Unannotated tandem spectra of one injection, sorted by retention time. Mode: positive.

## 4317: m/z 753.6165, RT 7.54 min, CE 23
184.0731[100]; 753.6152[49]; 185.0769[5].

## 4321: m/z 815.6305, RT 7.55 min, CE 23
184.0732[100]; 815.6315[25].

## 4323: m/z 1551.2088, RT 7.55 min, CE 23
184.0732[100]; 787.6004[58]; 765.6161[27]; 786.6000[27]; 766.6195[21]; 728.5242[8]; 808.5827[8]; 185.0769[7]; 788.6020[5]; 760.5847[5].

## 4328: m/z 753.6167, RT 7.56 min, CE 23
184.0732[100]; 185.0769[13]; 613.5160[4].

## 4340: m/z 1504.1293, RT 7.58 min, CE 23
184.0732[100]; 760.5851[73]; 786.5992[14]; 787.5982[8]; 765.6174[7]; 766.6203[5]; 761.5892[5]; 766.5349[4].

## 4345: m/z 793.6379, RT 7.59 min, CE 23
184.0732[100]; 185.0770[13]; 654.5512[8]; 610.5812[7].

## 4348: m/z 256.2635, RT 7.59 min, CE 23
256.2632[100]; 256.1864[1].

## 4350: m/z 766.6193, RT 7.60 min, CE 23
184.0732[100]; 766.6192[27]; 185.0769[12].

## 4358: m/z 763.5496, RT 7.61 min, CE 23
184.0732[100]; 386.2772[24]; 385.2737[18]; 185.0769[16]; 186.0777[10]; 378.2770[6]; 379.2806[4].

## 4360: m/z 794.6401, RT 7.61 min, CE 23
184.0731[100]; 653.5472[10]; 185.0769[5].

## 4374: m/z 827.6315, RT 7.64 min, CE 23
184.0732[100]; 827.6308[25].

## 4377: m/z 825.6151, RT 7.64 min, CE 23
825.6179[100]; 184.0733[96]; 766.5452[65]; 642.5472[46]; 146.9818[8]; 185.0768[5].

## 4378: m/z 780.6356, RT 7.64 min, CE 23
184.0732[100]; 780.6356[29]; 185.0769[12]; 639.5336[7].

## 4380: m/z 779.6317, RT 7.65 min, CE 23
184.0731[100]; 779.6315[27].

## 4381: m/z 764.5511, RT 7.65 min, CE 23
184.0732[100]; 623.5385[5].

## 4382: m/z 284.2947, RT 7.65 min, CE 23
284.2946[100].

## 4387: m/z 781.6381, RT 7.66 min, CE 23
184.0732[100]; 781.6384[32]; 185.0768[22]; 186.0776[9].

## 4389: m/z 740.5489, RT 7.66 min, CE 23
362.2770[100]; 184.0732[74]; 363.2801[72]; 361.2737[54]; 379.2800[36]; 378.2766[30]; 599.5278[23]; 380.2827[19]; 681.4838[18]; 599.5803[15]; 185.0771[10]; 697.4772[9]; 203.1798[9]; 598.5731[9].

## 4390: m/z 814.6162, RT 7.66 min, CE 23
814.6189[100]; 184.0733[92]; 755.5455[52]; 631.5512[32]; 629.5493[18]; 185.0768[12]; 146.9816[11]; 630.5477[9]; 86.0964[7]; 754.5380[6]; 609.5687[5]; 186.0777[5].

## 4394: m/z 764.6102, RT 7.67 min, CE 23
184.0731[100]; 764.6183[10]; 623.5385[9].

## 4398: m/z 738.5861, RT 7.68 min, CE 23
361.2737[100]; 597.5694[90]; 378.2768[35]; 596.5654[11]; 203.1794[6]; 184.0733[4]; 269.2263[4].

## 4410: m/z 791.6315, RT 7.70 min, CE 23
184.0731[100]; 791.6316[24].

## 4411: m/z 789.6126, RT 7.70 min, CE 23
184.0732[100]; 789.6119[29]; 185.0770[12]; 186.0776[8].

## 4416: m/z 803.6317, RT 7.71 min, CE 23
184.0732[100]; 803.6310[25].

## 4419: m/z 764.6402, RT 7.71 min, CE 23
764.6400[100]; 184.0732[79]; 623.5375[7]; 387.2896[5]; 500.3943[5].

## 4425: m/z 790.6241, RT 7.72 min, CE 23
184.0731[100]; 605.5497[19]; 790.6218[12].

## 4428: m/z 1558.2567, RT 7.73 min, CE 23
779.6316[100]; 184.0732[90]; 1558.2557[48]; 780.6346[8]; 801.6138[5]; 793.6475[5].

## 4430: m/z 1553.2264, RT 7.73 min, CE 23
184.0732[100]; 779.6313[35]; 775.6036[31]; 780.6348[30]; 774.6002[29]; 185.0770[5]; 801.6144[5].

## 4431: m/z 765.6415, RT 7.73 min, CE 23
184.0731[100].

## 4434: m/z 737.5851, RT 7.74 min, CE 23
596.5652[100].

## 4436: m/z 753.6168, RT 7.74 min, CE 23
184.0732[100]; 753.6160[27].

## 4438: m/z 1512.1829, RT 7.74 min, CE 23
184.0733[100]; 779.6313[39]; 780.6348[38]; 774.6006[14]; 775.6032[9]; 185.0770[5].

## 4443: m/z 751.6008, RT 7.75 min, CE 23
184.0732[100]; 751.6007[22].

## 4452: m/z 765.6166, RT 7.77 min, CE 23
184.0732[100]; 765.6167[26].

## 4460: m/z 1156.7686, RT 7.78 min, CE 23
1156.7681[100]; 994.7197[1]; 184.0729[1].

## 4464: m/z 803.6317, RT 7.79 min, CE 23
184.0732[100]; 185.0771[4].

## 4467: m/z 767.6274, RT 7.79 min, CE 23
184.0732[100]; 629.5498[90]; 630.5536[5].

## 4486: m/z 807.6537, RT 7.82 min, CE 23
184.0732[100]; 807.6505[33]; 185.0769[21]; 748.5621[15]; 186.0777[8].

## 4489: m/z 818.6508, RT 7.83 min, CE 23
184.0732[100]; 818.6567[25]; 185.0770[11]; 633.5809[5]; 759.5200[5].

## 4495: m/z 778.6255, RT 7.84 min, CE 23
184.0731[100]; 778.6238[11].

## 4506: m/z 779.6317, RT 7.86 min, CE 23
184.0732[100]; 779.6317[25].

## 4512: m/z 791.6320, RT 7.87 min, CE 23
184.0733[100]; 791.6302[28]; 606.5536[7].

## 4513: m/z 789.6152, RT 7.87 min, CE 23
789.6141[100]; 184.0732[71]; 730.5397[53]; 606.5472[20]; 146.9817[11]; 185.0768[7]; 584.5653[6]; 86.0964[4]; 605.5483[4].

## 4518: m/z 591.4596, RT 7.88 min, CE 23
591.4587[100]; 591.5278[4].

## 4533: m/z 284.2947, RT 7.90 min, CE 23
284.2947[100].

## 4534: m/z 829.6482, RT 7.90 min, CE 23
184.0731[100]; 829.6444[30]; 770.5657[4].

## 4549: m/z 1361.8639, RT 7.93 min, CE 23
1361.8634[100].

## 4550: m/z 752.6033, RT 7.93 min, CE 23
361.2738[100]; 611.5855[92]; 184.0733[47]; 392.2924[36]; 363.2896[11]; 610.5806[9]; 752.6051[8]; 203.1796[7]; 185.0768[6]; 269.2262[5]; 389.3039[5]; 709.5078[4]; 362.2788[4].

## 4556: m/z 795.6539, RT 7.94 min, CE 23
184.0731[100]; 795.6561[25]; 185.0768[19]; 186.0776[7]; 655.5651[6].

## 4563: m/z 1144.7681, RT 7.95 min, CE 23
1144.7684[100]; 184.0730[1]; 982.7195[1].

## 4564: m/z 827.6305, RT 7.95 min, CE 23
184.0733[100]; 827.6328[85]; 768.5596[41]; 644.5632[30]; 185.0771[10]; 146.9818[7]; 622.5812[5].

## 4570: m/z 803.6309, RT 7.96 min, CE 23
184.0733[100]; 803.6293[30]; 185.0770[6]; 744.5510[5].

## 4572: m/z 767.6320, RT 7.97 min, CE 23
184.0732[100]; 767.6316[33].

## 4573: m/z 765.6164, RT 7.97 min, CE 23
184.0731[100]; 765.6160[24].

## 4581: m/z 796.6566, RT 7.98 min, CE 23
184.0732[100]; 655.5652[34]; 737.5054[9]; 185.0768[7]; 186.0776[5]; 613.5158[4].

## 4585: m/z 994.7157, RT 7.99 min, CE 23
994.7159[100].

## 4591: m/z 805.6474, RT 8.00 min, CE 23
184.0731[100]; 805.6476[24].

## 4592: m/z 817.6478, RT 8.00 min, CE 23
184.0732[100]; 817.6442[34]; 758.5688[6].

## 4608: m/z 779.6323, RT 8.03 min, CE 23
184.0731[100]; 779.6317[26].

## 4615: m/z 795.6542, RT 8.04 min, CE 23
184.0732[100]; 655.5657[12]; 185.0769[7]; 737.4982[6]; 186.0776[5]; 264.2687[4]; 613.5150[4].

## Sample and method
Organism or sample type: Homo sapiens
Mass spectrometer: Thermo Orbitrap Exploris 240
This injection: strain: HFF-hTERT fibroblasts; treatment: HCMV infection (TB40/E-GFP); material: cultured fibroblast cells; time: 72 hours post infection; sample source: Primary human fibroblast cells (HFF)
Project: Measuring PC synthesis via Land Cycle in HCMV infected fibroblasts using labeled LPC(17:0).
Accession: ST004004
